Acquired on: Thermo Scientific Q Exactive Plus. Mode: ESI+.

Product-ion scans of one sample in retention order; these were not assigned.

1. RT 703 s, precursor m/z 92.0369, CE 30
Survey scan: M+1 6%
STRONG (30-100%) at m/z 89.0017; 52.0188.
MEDIUM (10-30%) at m/z 90.0005; 59.9308.

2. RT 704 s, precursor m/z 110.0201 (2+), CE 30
STRONG (30-100%) at m/z 208.1035; 157.3630; 103.5935; 62.5290; 59.8222.

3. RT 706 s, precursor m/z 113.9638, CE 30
STRONG (30-100%) at m/z 97.4237; 68.3129.
MEDIUM (10-30%) at m/z 74.2355; 59.4953; 58.5046.

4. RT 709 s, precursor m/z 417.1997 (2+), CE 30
STRONG (30-100%) at m/z 206.0576.
MEDIUM (10-30%) at m/z 325.1285; 303.1153; 206.5592; 184.0442; 89.0598.
WEAK (0-10%) at m/z 473.1451; 429.1194; 399.3289; 386.0945; 385.0917; 381.3168; 371.2414; 333.6419; 326.1301; 325.6301; 311.6282; 303.6168; 281.1002; 195.1224; 193.0492; 184.5455; 177.1130; 162.0308; 161.1329; 159.1165; 133.1012; 133.0858; 119.0859; 110.0362; 109.1016; 97.4234; 95.0854; 81.0701; 73.0290; 67.0546.

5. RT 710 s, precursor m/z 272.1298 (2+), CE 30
STRONG (30-100%) at m/z 242.6105; 233.6059; 222.0981; 147.1168; 97.4222; 81.0700; 68.0523.
MEDIUM (10-30%) at m/z 254.1621; 254.1195; 251.6164; 245.1130; 243.1114; 236.1517; 234.1069; 231.1031; 228.6138; 226.1681; 213.0918; 204.0885; 161.5408; 145.1014; 131.9749; 113.9638; 107.0850; 105.0699; 95.0856; 91.0544; 90.0549; 72.9380; 69.0704; 55.0549.
WEAK (0-10%) at m/z 254.2471; 248.4634; 225.0995; 224.5970; 222.5990.

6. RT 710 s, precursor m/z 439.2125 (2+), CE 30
STRONG (30-100%) at m/z 206.0575.
MEDIUM (10-30%) at m/z 385.0920; 347.1416; 325.1282; 206.5592; 184.0443; 89.0597.
WEAK (0-10%) at m/z 517.1690; 474.1453; 473.1439; 429.1174; 422.1856; 386.0961; 359.0765; 356.1568; 355.6545; 347.6432; 341.0643; 334.1432; 333.6428; 325.6306; 303.6175; 303.1154; 281.1016; 207.0609; 195.1228; 193.0493; 184.5461; 177.1128; 162.0309; 149.0234; 133.0858; 110.0361; 97.4266; 87.0441; 67.8808.

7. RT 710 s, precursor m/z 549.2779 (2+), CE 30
STRONG (30-100%) at m/z 385.0917; 237.0757; 193.0495; 149.0234; 133.0858; 110.0362; 89.0597.
MEDIUM (10-30%) at m/z 435.7381; 429.1181; 206.0574; 177.1121; 88.0232; 87.0441.
WEAK (0-10%) at m/z 1080.5211; 888.4794; 652.4109; 531.7596; 523.2460; 473.1440; 436.2406; 430.1215; 427.7265; 427.2249; 386.0949; 359.0760; 341.0656; 325.1280; 281.1020; 238.0790; 221.1384; 206.5592; 194.0528; 184.0440; 110.5378; 102.0676; 80.0548.

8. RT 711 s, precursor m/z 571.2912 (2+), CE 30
STRONG (30-100%) at m/z 429.1182; 385.0920; 237.0759; 193.0496; 149.0235; 133.0859; 110.0363; 89.0598.
MEDIUM (10-30%) at m/z 553.7724; 457.7521; 281.1021; 206.0575; 177.1122; 88.0232; 87.0442.
WEAK (0-10%) at m/z 932.5064; 696.4385; 554.2739; 545.2596; 473.1447; 458.2542; 449.2381; 430.1216; 386.0953; 359.0763; 341.0660; 325.1282; 238.0793; 221.1387; 207.0651; 206.5594; 194.0530; 184.0445; 110.5379; 102.0676; 80.0547.

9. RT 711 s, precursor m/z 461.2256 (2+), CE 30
STRONG (30-100%) at m/z 206.0574.
MEDIUM (10-30%) at m/z 385.0913; 369.1548; 347.1414; 325.1284; 206.5589; 184.0442; 133.0857; 89.0598.
WEAK (0-10%) at m/z 517.1694; 474.1469; 473.1443; 444.7014; 444.1965; 443.1882; 429.1185; 386.0962; 377.6682; 369.6562; 356.1553; 355.6547; 347.6429; 341.0657; 333.6418; 325.6292; 239.1489; 237.0758; 193.0497; 184.5457; 177.1125; 162.0311; 149.0234; 110.0363; 97.4273; 87.0443; 73.0288.

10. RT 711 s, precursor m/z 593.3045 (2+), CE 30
STRONG (30-100%) at m/z 429.1179; 385.0916; 237.0758; 206.0574; 193.0495; 149.0234; 133.0858; 110.0362; 89.0597.
MEDIUM (10-30%) at m/z 575.7854; 281.1020; 184.0442; 177.1121; 102.0674; 88.0232; 87.0441.
WEAK (0-10%) at m/z 740.4620; 576.2869; 567.2728; 479.7653; 473.1442; 471.2509; 430.1212; 386.0950; 359.0758; 341.0652; 325.1280; 221.1383; 207.0652; 206.5590; 199.1251; 194.0527; 131.0701; 124.0806; 117.0909; 110.5378.

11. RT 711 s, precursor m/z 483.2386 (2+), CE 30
STRONG (30-100%) at m/z 206.0573.
MEDIUM (10-30%) at m/z 385.0914; 369.1543; 347.1413; 206.5591; 184.0442; 162.1124; 133.0857; 117.0909; 89.0597.
WEAK (0-10%) at m/z 517.1708; 473.1443; 466.2118; 429.1175; 400.1831; 399.6812; 391.6699; 391.1672; 386.0943; 378.1695; 377.6674; 369.6558; 359.0770; 355.6549; 347.6429; 341.0663; 325.1283; 239.1486; 193.0495; 184.5460; 177.1117; 175.1327; 162.0310; 149.0233; 110.0363; 87.0440.

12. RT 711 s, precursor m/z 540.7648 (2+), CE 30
STRONG (30-100%) at m/z 237.0759; 206.0576; 193.0496; 149.0235; 133.0859; 110.0363; 89.0598.
MEDIUM (10-30%) at m/z 429.1180; 385.0920; 206.5594; 184.0444; 177.1122; 102.0674; 88.0232; 87.0442; 80.0547.
WEAK (0-10%) at m/z 487.7351; 473.1458; 457.2072; 435.7400; 427.2261; 413.1810; 369.1556; 359.0764; 325.1285; 281.1021; 255.0863; 238.0799; 221.1388; 207.0648; 194.0532; 162.0311; 146.0940; 124.0807; 117.0910; 110.5381.
